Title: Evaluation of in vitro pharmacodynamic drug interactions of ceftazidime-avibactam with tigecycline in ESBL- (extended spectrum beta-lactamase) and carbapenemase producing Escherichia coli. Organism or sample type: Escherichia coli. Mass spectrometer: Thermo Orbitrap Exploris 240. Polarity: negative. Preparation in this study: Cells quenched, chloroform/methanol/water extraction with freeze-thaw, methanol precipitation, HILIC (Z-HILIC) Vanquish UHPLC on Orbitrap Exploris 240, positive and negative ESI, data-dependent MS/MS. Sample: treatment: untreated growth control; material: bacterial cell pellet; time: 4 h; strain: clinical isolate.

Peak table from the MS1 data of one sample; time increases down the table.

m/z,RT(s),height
228.0506,296,9.8e4
238.0794,296,9.4e4
445.1765,296,1.1e5
164.0720,297,1.8e6
169.0887,297,1.7e6
363.1735,297,6.5e5
376.1535,297,2.5e5
171.0891,297,2.0e5
346.0272,297,1.8e5
254.0705,297,1.4e5
308.1269,297,9.6e4
572.2280,297,8.6e4
153.0655,298,1.4e6
132.8680,298,1.2e6
303.9589,298,4.5e5
379.1475,298,4.2e5
344.0576,298,2.0e5
133.9919,298,9.2e4
321.1013,298,8.3e4
171.0953,299,1.4e6
255.0696,299,4.8e5
309.9515,299,1.0e5
305.9559,299,4.6e5
235.9538,299,1.2e5
312.1037,299,9.8e4
252.0951,300,7.2e5
268.0690,300,3.2e5
307.9535,300,2.4e5
227.1039,300,1.7e5
461.1503,300,1.0e5
355.1881,300,1.1e5
330.9780,300,1.1e5
73.0296,301,7.9e5
356.1721,301,3.5e5
170.0624,301,1.7e5
388.0743,301,8.4e4
159.8871,301,8.2e4
271.0435,302,1.2e5
278.0006,302,1.1e5
267.2331,302,4.1e5
332.9750,302,8.5e4
170.0882,303,2.2e5
153.0655,304,5.9e5
61.0184,305,2.1e6
132.8680,305,1.2e6
136.1013,305,2.7e5
182.9219,305,8.7e4
330.1860,305,1.6e5
346.1600,305,1.0e5
61.0182,306,2.0e6
153.0655,307,3.2e5
136.1013,308,4.9e5
170.0946,308,2.1e5
243.0625,309,1.5e5
179.0384,310,1.2e5
61.0183,311,2.0e6
212.0907,311,1.1e5
343.1661,312,2.2e5
61.0182,313,2.1e6
270.9716,313,1.8e5
274.9663,313,9.2e4
219.1078,314,8.4e5
222.0823,314,3.0e5
313.1725,314,1.9e5
290.1813,314,1.2e5
313.0668,314,8.8e4
136.1014,314,8.5e5
297.1985,314,3.4e5
279.1164,314,1.6e5
319.0606,314,1.1e5
233.0926,314,8.4e4
316.0790,314,8.0e4
235.0818,315,3.2e5
313.9313,315,8.5e4
106.0412,316,2.7e5
272.9686,316,2.0e5
137.1076,316,1.9e5
164.0580,316,1.1e5
179.0383,318,1.1e5
132.8680,320,1.2e6
136.8634,320,3.1e5
61.0182,321,2.1e6
106.0412,321,3.7e5
73.0296,322,6.0e5
176.8263,323,1.0e5
197.8524,324,1.6e6
180.9238,324,3.7e5
179.0384,324,9.7e4
61.0182,324,2.0e6
132.8680,325,1.2e6
156.9911,325,4.4e5
61.0182,325,2.0e6
199.8513,326,3.2e5
224.8713,326,1.8e5
195.8554,327,1.7e6
170.8334,327,1.5e6
168.8365,327,9.5e5
172.8304,327,7.6e5
201.8484,327,3.3e5
65.0146,327,2.1e5
198.8534,327,1.3e5
141.0171,328,1.6e6
245.8451,328,1.1e5
136.8633,329,3.2e5
247.8432,329,1.1e5
200.8505,329,8.6e4
197.8524,329,2.1e6
222.8744,329,1.9e5
176.8263,329,1.2e5
61.0181,330,2.1e6
179.0383,331,9.5e4
136.8633,331,2.9e5
209.9493,331,1.1e5
227.1403,332,1.1e5
132.8680,334,1.2e6
172.8322,334,1.8e5
199.8494,334,4.8e5
295.2644,336,8.5e4
61.0181,336,2.1e6
176.8262,337,9.3e4
136.8633,338,2.9e5
106.0412,338,2.2e5
170.8334,339,1.3e6
176.8263,339,1.0e5
272.9685,340,2.3e5
137.1074,340,1.7e5
179.0383,340,1.2e5
137.1266,340,9.7e4
219.1077,341,7.9e5
282.2521,341,1.1e5
238.0562,341,9.1e4
321.0574,341,8.9e4
295.0938,341,7.9e4
235.0817,341,3.3e5
297.1984,341,2.1e5
279.1162,341,1.9e5
136.1077,341,1.4e5
313.1724,341,1.4e5
274.9660,341,1.3e5
357.2075,341,8.3e4
61.0181,342,2.1e6
130.0875,342,1.6e6
136.1013,342,7.7e5
270.9715,342,2.1e5
343.1660,342,1.5e5
319.0605,342,1.4e5
139.1089,342,9.5e4
313.0667,342,7.9e4
141.0170,342,1.5e6
197.8523,342,1.5e6
132.8680,342,1.2e6
136.8634,342,3.1e5
156.9910,343,4.8e5
170.8334,344,1.2e6
162.9401,344,9.7e4
134.8663,344,3.7e5
137.1266,344,7.9e4
176.8263,345,8.1e4
106.0412,345,2.4e5
132.8680,347,1.4e6
240.9698,347,7.7e5
61.9878,347,2.2e5
141.0170,348,1.6e6
154.0578,348,2.3e5
61.0181,349,2.0e6
136.8633,349,4.0e5
132.8680,350,1.5e6
180.9237,350,6.3e5
156.9910,350,5.6e5
130.0875,350,4.7e5
244.9654,350,2.8e5
147.0664,350,1.1e5
184.9189,350,8.6e4
236.1056,351,9.1e4
132.8680,352,1.6e6
136.8633,352,4.1e5
73.0296,352,4.8e5
242.9666,353,4.3e5
236.9714,353,1.5e5
61.0181,354,2.0e6
223.7985,355,7.6e5
221.8007,355,6.3e5
125.9005,355,1.3e5
227.7938,355,1.1e5
156.9910,355,5.2e5
61.9884,357,2.1e6
89.0245,357,7.7e5
179.0383,357,1.0e5
65.0146,358,1.6e5
139.8972,358,8.0e4
156.9910,359,5.3e5
136.8633,359,4.4e5
102.0562,359,2.8e5
73.0296,360,4.8e5
132.8680,360,1.6e6
162.0774,360,1.3e5
89.0245,361,7.0e5
136.8634,361,4.3e5
234.9760,362,3.9e5
225.7960,362,3.8e5
83.0252,362,3.7e5
132.8680,363,1.6e6
134.8651,363,7.8e5
138.8603,363,7.9e4
201.0257,364,1.3e6
231.9787,364,1.0e5
170.8332,364,2.1e5
156.9911,365,5.6e5
235.9738,365,2.9e5
179.0383,365,9.7e4
187.0101,366,9.4e4
80.9169,367,2.3e5
78.9189,367,2.0e5
217.0032,369,5.5e5
73.0296,369,4.7e5
267.7482,369,2.2e5
167.8518,369,2.0e5
182.8107,369,1.9e5
265.7501,369,1.0e5
198.8534,369,9.3e4
212.7860,369,1.6e6
222.7650,369,1.5e6
176.8175,369,1.4e6
258.7330,369,1.1e6
241.8024,369,1.1e6
224.7630,369,1.0e6
218.7784,369,9.8e5
262.7285,369,7.4e5
239.8049,369,6.9e5
169.8498,369,3.0e5
245.7983,369,3.0e5
287.7498,369,1.9e5
269.7461,369,1.6e5
304.6806,369,1.5e5
302.6828,369,1.3e5
306.6782,369,1.3e5
171.8479,369,9.6e4
180.8132,370,7.2e5
220.7670,370,5.3e5
256.7354,370,4.0e5
78.9190,370,3.0e5
80.9169,370,2.9e5
226.7611,370,2.2e5
285.7522,370,1.9e5
289.7477,370,8.3e4
178.8155,370,2.1e6
170.0921,371,5.3e5
333.8718,371,3.7e5
232.1192,371,9.2e4
331.8743,372,2.4e5
337.8676,372,1.4e5
282.0846,372,1.0e5
179.0383,372,1.2e5
61.0182,374,2.1e6
73.0296,374,4.6e5
176.8263,374,3.3e5
203.0233,374,1.7e5
356.1721,374,1.6e5
290.9225,375,1.3e5
347.0789,375,1.9e5
314.9437,375,1.3e5
316.9406,375,1.3e5
179.0383,375,1.2e5
407.0132,375,1.2e5
288.9183,375,1.1e5
194.8779,375,8.2e4
132.8680,376,1.8e6
287.9247,376,1.5e6
239.0354,376,4.5e5
136.8634,376,4.3e5
331.1047,376,3.1e5
153.0608,376,1.6e5
296.0694,376,1.4e5
409.0101,376,9.3e4
289.9216,377,2.0e6
291.9192,377,8.8e5
153.0544,377,4.4e5
148.0440,377,3.3e5
252.0348,377,2.8e5
155.0572,377,1.0e5
105.0510,377,9.4e4
283.9078,377,8.1e4
328.0233,377,8.1e4
235.9538,377,8.1e4
236.0608,377,6.1e5
172.8323,377,3.8e5
212.0164,377,1.4e5
255.0093,377,1.0e5
162.9401,377,9.1e4
330.0200,377,8.3e4
202.0292,378,1.0e5
227.9903,378,9.6e4
648.3389,378,8.1e4
281.0992,379,1.1e6
123.9022,379,3.6e5
254.0803,379,9.5e4
61.0183,379,2.0e6
353.9679,379,2.7e5
351.9709,379,2.0e5
355.9656,379,1.6e5
179.0383,379,1.1e5
197.8524,380,2.0e6
73.0296,380,4.7e5
170.0921,381,4.5e5
83.0252,384,3.3e5
171.8345,384,4.5e5
203.8452,384,9.5e4
61.0182,385,2.1e6
89.0245,385,5.6e5
201.8484,385,5.0e5
224.8713,385,8.0e4
199.8513,386,4.4e5
173.8314,388,4.4e5
141.0171,388,2.0e6
132.8680,388,1.2e6
137.1047,388,7.2e5
73.0296,388,5.0e5
175.8285,388,1.4e5
176.8263,390,6.1e5
137.1047,391,6.9e5
225.7960,391,2.4e5
163.9085,392,8.8e4
137.1047,392,6.6e5
61.0182,393,2.1e6
155.8744,393,8.6e4
180.9238,394,2.0e5
171.8344,394,4.4e5
173.8314,395,4.1e5
141.0171,396,1.9e6
223.7986,396,4.2e5
73.0296,397,5.3e5
221.8007,397,3.8e5
61.0182,399,2.1e6
171.8344,399,3.8e5
198.8534,400,1.1e5
209.9492,400,9.4e4
136.8634,401,2.8e5
89.0245,402,4.7e5
123.9022,404,3.4e5
61.0182,404,2.0e6
116.0719,404,2.8e5
121.0886,405,2.0e6
61.0182,405,2.0e6
73.0296,405,6.3e5
119.9472,405,1.2e5
137.1047,406,4.8e5
61.0182,407,2.0e6
134.8948,407,4.0e5
132.8680,408,1.2e6
120.0853,409,2.3e5
121.0297,409,2.1e5
136.8634,409,3.4e5
165.0195,410,1.8e6
116.0719,410,1.6e6
61.0182,411,2.0e6
132.8680,412,1.3e6
171.8344,412,2.3e5
166.0229,412,1.9e5
106.0412,412,2.6e5
61.0182,413,2.0e6
73.0296,413,7.1e5
172.8324,413,2.6e5
203.0918,414,3.0e5
254.9556,414,8.4e4
356.1722,415,1.4e5
60.0173,415,9.6e4
120.0853,415,4.6e5
219.0657,415,1.6e5
135.8950,415,1.0e5
136.8919,416,2.9e5
119.9472,416,1.6e5
256.9525,416,1.0e5
61.0182,417,2.0e6
134.8948,417,9.4e5
137.1047,417,4.3e5
143.0352,417,1.3e5
179.0383,417,1.2e5
265.1663,417,8.2e4
173.8315,417,2.0e5
208.9348,417,1.7e5
179.0473,417,9.2e4
116.0719,418,2.1e6
155.0020,418,3.3e5
65.0146,419,1.8e5
61.0184,419,1.9e6
60.0183,420,9.7e4
61.0182,420,1.9e6
73.0296,420,6.7e5
171.0665,420,3.2e5
155.0020,421,3.4e5
136.8633,421,3.1e5
194.9061,421,2.1e5
116.9287,422,1.3e5
173.8314,424,4.3e5
136.8633,424,3.6e5
182.9217,424,8.8e4
127.0015,425,2.5e5
137.1047,425,4.6e5
123.9022,426,3.8e5
114.0562,427,1.5e6
